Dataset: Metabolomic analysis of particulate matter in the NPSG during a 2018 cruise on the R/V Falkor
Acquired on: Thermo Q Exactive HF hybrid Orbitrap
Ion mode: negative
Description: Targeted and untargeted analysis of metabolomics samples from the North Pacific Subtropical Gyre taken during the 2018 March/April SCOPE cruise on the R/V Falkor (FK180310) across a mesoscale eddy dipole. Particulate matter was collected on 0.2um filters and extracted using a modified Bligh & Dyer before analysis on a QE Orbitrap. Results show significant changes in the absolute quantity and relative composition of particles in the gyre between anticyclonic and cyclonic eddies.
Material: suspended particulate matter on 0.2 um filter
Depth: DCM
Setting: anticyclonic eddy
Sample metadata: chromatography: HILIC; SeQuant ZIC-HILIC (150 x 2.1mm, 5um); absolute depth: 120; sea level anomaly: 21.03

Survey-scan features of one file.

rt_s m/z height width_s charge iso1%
66 137.035 1.6e5 5 - -
66 165.077 1.5e5 8 - -
66 199.097 1.3e5 11 - -
67 227.129 2.1e5 76 - -
68 130.040 5.2e5 5 - -
68 157.051 4.8e5 5 - -
68 131.035 4.5e5 5 - -
68 171.067 4.3e5 5 - -
68 133.051 2.8e5 5 - -
68 90.009 2.0e5 6 - -
68 144.056 2.0e5 5 - -
68 172.062 1.7e5 6 - -
68 93.008 1.6e5 5 - -
68 215.165 1.1e5 14 - -
68 311.169 1.1e5 8 - -
69 61.027 2.5e5 18 - -
69 61.036 2.4e5 41 - -
69 290.133 1.3e5 9 - -
69 161.045 7.9e4 5 - -
70 227.201 9.4e4 10 - -
71 389.182 1.6e5 34 - -
71 359.172 1.4e5 5 - -
71 203.056 1.2e5 9 - -
73 349.187 1.2e5 23 - -
74 95.024 2.6e5 8 - -
74 336.328 1.6e5 32 - -
74 299.150 1.4e5 53 - -
74 111.044 1.4e5 25 - -
75 60.967 5.9e5 10 - -
75 246.930 1.6e5 89 - -
75 157.086 1.2e5 32 - -
75 205.108 1.0e5 22 - -
75 61.027 3.2e5 12 - -
76 60.870 6.4e5 9 - -
76 227.373 2.3e5 19 - -
76 228.932 9.4e4 6 - -
77 61.998 2.1e5 16 - -
77 123.901 1.3e5 22 - -
77 311.169 1.3e5 23 - -
77 166.050 1.1e5 7 - -
77 137.940 1.1e5 6 - -
78 124.998 1.5e5 44 - -
78 285.135 1.3e5 14 - -
78 293.161 1.2e5 7 - -
79 247.083 1.0e5 6 - -
79 118.926 9.8e4 6 - -
80 163.062 3.8e5 5 - -
80 331.140 1.8e5 5 - -
80 96.055 1.5e5 7 - -
80 393.214 9.1e4 6 - -
81 117.091 7.9e4 18 - -
82 82.040 5.7e5 13 - -
82 127.039 3.1e5 77 - -
82 107.043 3.0e5 9 - -
82 329.161 1.4e5 21 - -
82 213.073 1.2e5 8 - -
82 213.113 9.9e4 6 - -
82 220.179 9.9e4 6 - -
83 188.939 1.2e5 6 - -
83 90.009 1.2e5 7 - -
84 162.959 1.3e5 16 - -
84 193.072 6.9e4 8 - -
85 261.098 1.4e5 20 - -
85 319.140 1.3e5 61 - -
86 120.056 4.7e5 8 - -
86 133.051 2.7e5 7 - -
86 162.067 2.5e5 15 - -
86 61.009 1.9e5 28 - -
86 146.071 1.4e5 10 - -
86 101.023 1.2e5 16 - -
86 65.013 6.8e5 6 - -
86 82.029 6.2e5 7 - -
86 92.024 6.0e5 5 - -
86 68.013 5.9e5 6 - -
86 65.997 4.8e5 8 - -
86 134.035 4.6e5 6 - -
86 123.055 4.6e5 12 - -
86 81.045 4.2e5 7 - -
86 163.062 4.1e5 8 - -
86 148.051 4.0e5 12 - -
86 66.009 3.8e5 7 - -
86 111.055 3.7e5 5 - -
86 107.024 3.3e5 9 - -
86 124.051 3.2e5 8 - -
86 110.035 3.0e5 15 - -
86 147.067 2.8e5 13 - -
86 186.078 2.5e5 9 - -
86 114.019 2.4e5 20 - -
86 99.019 2.3e5 11 - -
86 108.019 2.1e5 17 - -
86 69.008 2.0e5 9 - -
86 95.024 1.9e5 11 - -
86 125.035 1.9e5 27 - -
86 67.029 1.7e5 9 - -
86 97.040 1.7e5 10 - -
86 108.056 1.7e5 16 - -
86 144.056 1.4e5 8 - -
86 195.905 1.2e5 11 - -
86 121.040 1.1e5 9 - -
86 165.077 9.9e4 9 - -
86 185.118 8.8e4 6 - -
87 109.941 1.3e5 11 - -
88 247.082 8.6e4 5 - -
89 61.002 6.4e5 4 - -
89 131.035 3.4e5 13 - -
89 61.027 3.1e5 22 - -
89 61.010 1.7e5 10 - -
89 93.008 1.6e5 16 - -
89 239.140 1.4e5 13 - -
89 373.187 1.4e5 6 - -
90 191.092 1.4e5 66 - -
91 101.034 1.8e5 53 - -
91 331.140 1.5e5 40 - -
91 119.034 1.3e5 20 - -
91 249.098 1.1e5 10 - -
93 227.373 1.9e5 13 - -
94 114.935 7.0e5 122 - -
94 78.918 1.3e5 16 - -
95 168.004 1.8e5 88 - -
95 227.202 1.3e5 40 - -
96 60.870 5.9e5 14 - -
96 185.154 2.3e5 47 - -
96 199.134 1.7e5 24 - -
96 151.039 9.0e4 11 - -
97 293.176 2.2e5 35 - -
97 401.089 9.7e4 5 - -
97 355.240 1.0e5 5 - -
98 171.138 5.3e5 9 - -
98 206.075 1.7e5 6 - -
98 157.086 1.3e5 11 - -
98 225.113 1.2e5 26 - -
98 203.056 1.1e5 6 - -
98 293.125 9.3e4 7 - -
99 359.268 2.0e5 13 - -
99 349.187 1.2e5 24 - -
100 209.095 6.9e5 6 - -
100 358.262 2.2e5 9 - -
100 153.091 1.6e5 6 - -
100 229.072 9.2e4 8 - -
101 172.138 3.2e5 5 - -
101 374.257 1.9e5 15 - -
102 329.161 2.1e5 18 - -
102 217.072 1.4e5 30 - -
102 150.055 1.1e5 13 - -
103 61.002 6.1e5 8 - -
103 113.060 2.3e5 44 - -
103 345.156 1.8e5 40 - -
103 173.118 1.7e5 15 - -
103 124.998 1.2e5 7 - -
103 195.905 1.2e5 17 - -
104 375.263 1.8e5 16 - -
104 246.930 1.2e5 6 - -
105 143.107 6.2e5 12 - -
105 92.024 5.3e5 5 - -
105 120.056 5.2e5 7 - -
105 82.029 5.0e5 6 - -
105 131.035 3.8e5 9 - -
105 136.051 3.3e5 11 - -
105 201.113 2.5e5 15 - -
105 124.051 2.4e5 7 - -
105 229.144 1.9e5 114 - -
105 373.250 1.7e5 7 - -
105 134.960 8.1e4 8 - -
106 68.013 6.1e5 5 - -
106 134.035 3.7e5 9 - -
106 171.067 3.4e5 8 - -
106 163.062 3.4e5 8 - -
106 95.024 3.1e5 7 - -
106 110.035 2.9e5 12 - -
106 138.066 2.7e5 8 - -
106 133.051 2.6e5 18 - -
106 147.067 2.2e5 9 - -
106 122.035 2.1e5 17 - -
106 146.072 1.9e5 7 - -
106 97.040 1.8e5 4 - -
106 215.165 1.6e5 23 - -
106 96.056 1.5e5 17 - -
106 111.019 1.5e5 7 - -
107 183.102 2.1e5 14 - -
107 227.129 2.0e5 9 - -
107 336.328 1.5e5 22 - -
107 239.140 1.2e5 29 - -
108 119.024 9.3e4 8 - -
108 123.044 9.2e4 6 - -
109 377.279 2.2e5 8 - -
109 162.066 2.1e5 9 - -
109 277.166 1.8e5 29 - -
109 361.284 1.7e5 11 - -
109 245.139 1.6e5 31 - -
109 144.056 1.5e5 10 - -
109 119.060 1.1e5 6 - -
109 187.097 3.2e5 49 - -
109 363.167 2.0e5 51 - -
109 60.974 1.9e5 16 - -
109 373.187 1.7e5 25 - -
109 185.118 1.5e5 30 - -
109 389.182 1.1e5 5 - -
110 111.044 1.8e5 34 - -
110 84.008 1.6e5 68 - -
110 157.015 1.4e5 14 - -
110 261.098 1.4e5 39 - -
110 260.122 1.3e5 17 - -
110 119.034 1.3e5 20 - -
110 89.023 1.1e5 7 - -
110 162.959 7.3e4 7 - -
111 290.133 1.3e5 17 - -
111 359.172 1.1e5 27 - -
111 201.149 7.3e4 5 - -
112 129.091 4.3e5 14 - -
112 124.998 1.3e5 28 - -
113 60.967 7.0e5 15 - -
113 227.370 2.2e5 17 - -
113 200.173 1.7e5 30 - -
113 100.039 1.3e5 7 - -
114 373.251 1.2e5 10 - -
114 214.153 1.2e5 9 - -
114 293.125 1.2e5 14 - -
114 375.166 1.1e5 7 - -
115 82.040 5.3e5 7 - -
115 82.029 4.7e5 6 - -
115 68.013 3.5e5 8 - -
115 138.066 2.2e5 4 - -
115 165.019 2.0e5 41 - -
115 185.027 1.4e5 4 - -
116 65.013 4.8e5 7 - -
116 207.012 2.6e5 7 - -
116 228.160 2.1e5 5 - -
116 145.086 1.5e5 20 - -
116 117.091 1.4e5 20 - -
116 117.055 1.2e5 17 - -
116 205.159 1.1e5 6 - -
116 246.930 1.1e5 8 - -
117 105.045 4.9e5 7 - -
117 157.051 3.0e5 4 - -
117 160.911 1.8e5 8 - -
117 109.941 1.1e5 9 - -
118 111.055 3.1e5 9 - -
118 60.975 1.9e5 13 - -
118 176.843 1.4e5 23 - -
118 142.099 1.0e5 9 - -
119 129.055 4.7e5 45 - -
119 187.134 1.1e5 5 - -
120 171.102 4.4e5 17 - -
120 560.876 1.5e5 5 - -
120 153.091 1.3e5 10 - -
120 389.182 1.3e5 16 - -
120 155.107 7.8e4 7 - -
121 431.229 1.1e5 10 - -
121 87.008 5.4e5 189 - -
121 303.145 3.0e5 10 - -
121 299.150 1.4e5 45 - -
121 123.044 1.2e5 13 - -
122 227.367 2.1e5 36 - -
122 199.097 1.8e5 17 - -
122 331.177 1.7e5 65 - -
122 213.113 7.6e4 6 - -
122 317.125 7.0e4 7 - -
123 219.124 4.9e5 5 - -
123 237.124 4.4e5 15 - -
123 291.145 4.1e5 30 - -
123 335.172 4.0e5 6 - -
123 233.103 4.0e5 39 - -
123 275.114 3.7e5 16 - -
123 157.086 3.2e5 5 - -
123 261.135 2.3e5 9 - -
123 155.071 2.3e5 17 - -
123 180.033 2.2e5 5 - -
123 287.114 2.1e5 64 - -
123 227.092 1.9e5 18 - -
123 243.087 1.9e5 19 - -
123 169.086 1.9e5 26 - -
123 301.130 1.4e5 32 - -
123 271.192 1.4e5 8 - -
123 166.050 1.2e5 19 - -
123 189.113 1.2e5 12 - -
124 91.021 6.2e5 3 - -
124 245.103 5.4e5 10 - -
124 60.870 4.5e5 11 - -
124 217.108 4.3e5 12 - -
124 138.066 2.7e5 4 - -
124 247.119 2.2e5 13 - -
124 275.150 2.2e5 62 - -
124 136.076 2.1e5 19 - -
124 95.024 2.1e5 17 - -
124 217.072 1.7e5 26 - -
124 301.166 1.5e5 36 - -
124 249.098 1.4e5 29 - -
124 285.135 1.1e5 29 - -
124 199.061 1.0e5 15 - -
124 157.015 9.9e4 9 - -
124 407.193 9.7e4 5 - -
125 97.065 4.2e5 23 - -
125 293.161 1.4e5 12 - -
125 229.072 1.2e5 7 - -
126 235.119 3.5e5 151 - -
126 235.082 1.9e5 64 - -
126 103.039 1.7e5 33 - -
126 89.023 1.2e5 8 - -
127 143.070 4.0e5 24 - -
127 61.003 3.7e5 7 - -
127 101.060 3.3e5 27 - -
127 101.023 1.8e5 19 - -
127 78.918 1.6e5 34 - -
127 243.160 1.5e5 14 - -
127 83.049 1.4e5 27 - -
127 195.905 1.2e5 16 - -
127 206.075 1.2e5 24 - -
128 61.005 1.8e5 10 - -
128 150.055 1.4e5 19 - -
128 60.979 1.4e5 6 - -
128 117.055 1.4e5 29 - -
128 139.075 1.3e5 11 - -
128 205.108 1.2e5 15 - -
128 238.949 1.0e5 7 - -
129 171.067 2.9e5 14 - -
129 175.061 2.5e5 20 - -
129 167.087 2.1e5 17 - -
129 61.017 2.0e5 10 - -
129 101.034 1.2e5 18 - -
129 146.071 9.8e4 12 - -
129 365.182 9.6e4 32 - -
130 66.009 1.9e5 9 - -
130 107.024 1.7e5 15 - -
130 127.075 1.4e5 12 - -
131 263.114 3.0e5 19 - -
131 132.983 2.7e5 27 - -
132 191.056 8.5e4 9 - -
132 125.035 1.6e5 12 - -
132 99.019 1.6e5 20 - -
133 60.974 1.8e5 6 - -
133 125.060 1.2e5 28 - -
134 134.960 1.4e5 42 - -
134 93.008 1.1e5 13 - -
134 169.050 9.5e4 16 - -
134 122.966 9.4e4 9 - -
134 277.166 8.4e4 9 - -
135 261.135 1.7e5 6 - -
135 99.925 1.1e5 5 - -
136 247.082 1.4e5 30 - -
136 119.034 1.4e5 18 - -
136 180.839 1.1e5 5 - -
137 357.062 1.6e5 14 - -
137 131.070 1.2e5 16 - -
138 134.981 1.3e5 7 - -
138 109.941 8.0e4 6 - -
139 227.363 2.0e5 25 - -
140 80.916 1.8e5 60 - -
142 209.045 2.1e5 13 - -
142 238.949 1.5e5 8 - -
142 120.056 6.8e5 4 - -
142 105.045 6.4e5 4 - -
142 92.024 6.0e5 4 - -
142 130.040 5.3e5 10 - -
142 134.035 4.9e5 6 - -
142 121.051 4.8e5 6 - -
142 171.067 4.8e5 5 - -
142 150.066 4.6e5 6 - -
142 163.062 4.3e5 5 - -
142 118.040 4.0e5 13 - -
142 186.078 3.4e5 10 - -
142 147.066 2.6e5 5 - -
142 111.055 1.8e5 6 - -
142 61.009 1.7e5 18 - -
142 89.023 1.5e5 6 - -
142 301.129 1.2e5 7 - -
143 60.967 6.8e5 6 - -
143 60.979 1.3e5 14 - -
143 111.044 9.5e4 5 - -
145 61.027 2.9e5 15 - -
145 75.993 2.3e5 37 - -
146 61.009 1.9e5 17 - -
146 325.185 9.3e4 7 - -
148 60.016 1.3e5 17 - -
149 114.935 5.7e5 5 - -
149 117.091 1.0e5 5 - -
150 61.017 3.0e5 9 - -
150 122.966 1.3e5 10 - -
150 243.087 1.3e5 7 - -
151 157.015 9.3e4 13 - -
152 60.947 2.9e5 50 - -
152 83.049 1.6e5 21 - -
152 215.165 1.0e5 13 - -
153 68.013 4.1e5 11 - -
153 60.974 1.6e5 22 - -
153 301.129 1.1e5 10 - -
153 100.039 1.1e5 38 - -
153 293.124 9.9e4 7 - -
153 121.028 3.5e5 25 - -
153 373.187 1.5e5 8 - -
153 200.173 9.7e4 6 - -
154 65.013 5.5e5 16 - -
154 65.997 3.9e5 24 - -
154 148.051 3.4e5 15 - -
154 163.062 2.8e5 11 - -
154 110.035 2.8e5 10 - -
154 111.055 2.7e5 18 - -
154 122.035 2.5e5 36 - -
154 114.019 2.2e5 29 - -
154 76.987 1.7e5 6 - -
154 198.078 1.7e5 9 - -
